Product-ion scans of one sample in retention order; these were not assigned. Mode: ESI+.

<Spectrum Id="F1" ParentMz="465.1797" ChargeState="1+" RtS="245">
<mass_to_charge>331.1756 387.1891 409.1146 433.1431</mass_to_charge>
<RelativeIntensity>4 60 100 98</RelativeIntensity>
</Spectrum>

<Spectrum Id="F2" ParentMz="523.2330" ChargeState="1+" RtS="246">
<mass_to_charge>293.2709 393.1586 425.4082 461.3647 463.1116 464.3987 465.1909 486.4242 504.3230 505.3724</mass_to_charge>
<RelativeIntensity>5 8 10 4 15 8 100 4 8 19</RelativeIntensity>
</Spectrum>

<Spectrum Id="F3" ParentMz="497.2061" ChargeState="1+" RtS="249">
<mass_to_charge>196.9749 401.1600 419.1493 440.0519 441.1013 447.0951 465.1175 479.1243</mass_to_charge>
<RelativeIntensity>11 45 100 6 7 23 52 27</RelativeIntensity>
</Spectrum>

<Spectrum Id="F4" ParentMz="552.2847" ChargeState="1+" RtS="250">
<mass_to_charge>239.0360 283.3131 327.2088 446.1263 454.3057 465.0938 493.1859 494.1912 516.3369 533.3957 534.3135 535.1867</mass_to_charge>
<RelativeIntensity>9 6 14 5 5 100 6 6 5 8 20 6</RelativeIntensity>
</Spectrum>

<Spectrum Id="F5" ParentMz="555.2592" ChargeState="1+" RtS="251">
<mass_to_charge>111.0201 144.8201 164.9295 197.0575 213.0525 222.9086 245.0945 301.1582 316.8603 364.2282 392.8638 401.2067 409.9605 419.2182 497.2479 537.3691</mass_to_charge>
<RelativeIntensity>22 24 61 77 28 25 67 44 42 25 27 100 27 96 25 29</RelativeIntensity>
</Spectrum>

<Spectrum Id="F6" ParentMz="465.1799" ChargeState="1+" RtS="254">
<mass_to_charge>331.0792 387.0999 409.0161 433.0491</mass_to_charge>
<RelativeIntensity>5 64 81 100</RelativeIntensity>
</Spectrum>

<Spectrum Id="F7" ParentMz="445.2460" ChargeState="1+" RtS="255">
<mass_to_charge>132.8860 145.1044 166.0483 218.8233 220.2274 300.1440 304.7579 316.8555 329.3775 346.7870 351.0060 352.8823 356.9032 405.7925 415.7847 427.3260 445.2447</mass_to_charge>
<RelativeIntensity>10 23 12 10 10 25 11 13 12 12 12 12 24 54 29 16 100</RelativeIntensity>
</Spectrum>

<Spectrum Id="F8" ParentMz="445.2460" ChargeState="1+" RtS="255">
<mass_to_charge>223.0343 242.3050 255.1993 285.0244 303.3634 311.3118 313.1686 315.1746 325.3710 341.0468 347.2039 357.0539 381.2621 385.1483 387.1214 391.3671 399.3736 404.2434 405.4933 409.1866 409.7892 411.3517 417.4668 427.2508 428.1133 429.1277 436.8890</mass_to_charge>
<RelativeIntensity>5 4 5 8 7 4 5 9 5 11 4 8 13 11 9 7 4 6 5 37 6 7 18 100 14 91 13</RelativeIntensity>
</Spectrum>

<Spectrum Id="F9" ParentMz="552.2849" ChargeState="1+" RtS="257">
<mass_to_charge>465.0562 533.3756 534.4356</mass_to_charge>
<RelativeIntensity>100 20 13</RelativeIntensity>
</Spectrum>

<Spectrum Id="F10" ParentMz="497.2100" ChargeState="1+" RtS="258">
<mass_to_charge>196.9294 401.1196 419.0946 440.0493 441.0220 447.0429 465.0377 479.0800</mass_to_charge>
<RelativeIntensity>12 47 100 13 8 23 55 27</RelativeIntensity>
</Spectrum>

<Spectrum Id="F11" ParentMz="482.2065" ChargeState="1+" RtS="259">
<mass_to_charge>108.1062 125.8854 186.9544 245.0923 261.8842 278.2353 331.1295 339.2508 387.1819 394.0487 409.1157 465.1789</mass_to_charge>
<RelativeIntensity>12 11 10 34 11 10 11 18 11 15 100 51</RelativeIntensity>
</Spectrum>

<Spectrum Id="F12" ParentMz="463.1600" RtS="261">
<mass_to_charge>275.0083 351.0398 407.1024 463.1649</mass_to_charge>
<RelativeIntensity>13 20 100 29</RelativeIntensity>
</Spectrum>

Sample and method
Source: Homo sapiens
Acquired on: LTQ Velos ETD
Study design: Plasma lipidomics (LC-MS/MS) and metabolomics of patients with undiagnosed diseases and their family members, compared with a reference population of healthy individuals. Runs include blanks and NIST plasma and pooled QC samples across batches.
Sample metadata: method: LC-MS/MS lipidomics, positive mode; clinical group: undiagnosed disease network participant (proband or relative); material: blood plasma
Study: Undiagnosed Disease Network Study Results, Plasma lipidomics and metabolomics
